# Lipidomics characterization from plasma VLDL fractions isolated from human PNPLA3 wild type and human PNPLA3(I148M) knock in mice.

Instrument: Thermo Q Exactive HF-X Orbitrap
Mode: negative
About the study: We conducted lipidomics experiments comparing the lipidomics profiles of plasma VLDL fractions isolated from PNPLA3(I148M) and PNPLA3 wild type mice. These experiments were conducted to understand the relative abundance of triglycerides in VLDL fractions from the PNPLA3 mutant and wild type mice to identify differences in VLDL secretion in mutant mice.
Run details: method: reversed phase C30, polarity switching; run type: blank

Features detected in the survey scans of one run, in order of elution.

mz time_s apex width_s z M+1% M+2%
262.990 1287 9.5e4 11 - - -
525.452 1287 1.4e5 13 - - -
1766.955 1287 1.4e5 26 - - -
693.680 1287 1.3e5 16 - - -
947.939 1287 1.2e5 9 - - -
314.109 1287 9.5e4 9 - - -
203.021 1287 8.7e4 8 - - -
791.789 1288 1.4e5 23 - - -
727.601 1288 9.3e4 9 - - -
803.826 1288 8.2e4 4 - - -
1965.934 1289 1.6e5 8 - - -
287.070 1289 1.3e5 12 - - -
764.760 1289 1.1e5 13 - - -
568.541 1290 1.8e5 98 - - -
490.859 1290 1.0e5 16 - - -
202.918 1290 1.0e5 5 - - -
262.124 1290 9.5e4 8 - - -
559.441 1290 7.7e4 5 - - -
456.898 1291 1.4e5 23 - - -
245.989 1291 1.1e5 13 - - -
706.719 1291 1.0e5 13 - - -
264.934 1291 9.6e4 13 - - -
286.116 1291 9.5e4 12 - - -
315.143 1291 9.0e4 9 - - -
458.895 1292 1.5e5 25 - - -
278.111 1292 1.3e5 11 - - -
249.120 1292 1.2e5 19 - - -
442.895 1292 1.2e5 20 - - -
230.042 1292 1.1e5 24 - - -
265.148 1292 1.1e5 9 - - -
241.095 1293 1.3e5 12 - - -
506.872 1293 1.3e5 13 - - -
485.162 1293 1.2e5 9 - - -
317.966 1294 1.5e5 80 - - -
638.621 1294 1.5e5 24 - - -
384.084 1294 1.4e5 23 - - -
294.180 1294 1.2e5 39 - - -
1866.946 1294 1.2e5 5 - - -
467.948 1294 1.0e5 12 - - -
494.853 1294 8.6e4 5 - - -
1666.961 1295 1.8e5 25 - - -
386.130 1295 1.2e5 21 - - -
259.936 1295 1.2e5 8 - - -
763.606 1295 1.4e5 80 - - -
747.762 1295 1.2e5 7 - - -
301.528 1295 1.0e5 10 - - -
568.892 1295 9.3e4 12 - - -
847.849 1295 8.2e4 6 - - -
273.121 1296 1.4e5 4 - - -
439.889 1296 1.4e5 36 - - -
504.877 1296 9.6e4 9 - - -
497.459 1296 8.7e4 7 - - -
604.852 1297 1.3e5 4 - - -
849.828 1297 1.2e5 19 - - -
527.445 1297 1.1e5 12 - - -
720.733 1298 1.2e5 7 - - -
794.952 1298 1.1e5 6 - - -
681.670 1298 1.0e5 8 - - -
297.154 1298 1.0e5 7 - - -
761.605 1298 9.4e4 3 - - -
414.125 1299 1.7e5 61 - - -
426.985 1299 1.3e5 12 - - -
365.135 1299 9.8e4 8 - - -
773.644 1299 9.7e4 7 - - -
249.213 1300 1.6e5 13 - - -
572.888 1300 1.2e5 19 - - -
250.160 1300 1.1e5 9 - - -
472.911 1300 1.1e5 7 - - -
323.036 1300 1.0e5 12 - - -
727.649 1300 9.6e4 8 - - -
548.884 1300 9.3e4 19 - - -
257.126 1301 1.2e5 31 - - -
367.907 1301 1.1e5 18 - - -
1466.973 1301 1.1e5 6 - - -
313.047 1302 1.6e5 25 - - -
243.060 1303 1.1e5 9 - - -
446.906 1303 9.3e4 8 - - -
262.990 1303 9.2e4 8 - - -
246.978 1303 1.4e5 10 - - -
428.101 1303 1.3e5 11 - - -
287.070 1303 1.2e5 11 - - -
255.110 1303 1.1e5 11 - - -
294.953 1303 1.0e5 17 - - -
253.089 1303 1.0e5 9 - - -
247.981 1303 9.5e4 7 - - -
374.907 1304 1.6e5 7 - - -
757.649 1304 1.2e5 6 - - -
720.590 1304 1.1e5 8 - - -
556.872 1304 1.1e5 19 - - -
285.968 1304 1.0e5 8 - - -
633.620 1304 9.7e4 11 - - -
204.970 1304 9.1e4 6 - - -
497.421 1305 1.3e5 28 - - -
284.943 1305 1.2e5 5 - - -
208.049 1305 9.8e4 8 - - -
262.124 1305 9.0e4 7 - - -
471.943 1305 8.4e4 4 - - -
218.078 1306 1.4e5 109 - - -
554.506 1306 1.2e5 16 - - -
249.014 1306 1.1e5 9 - - -
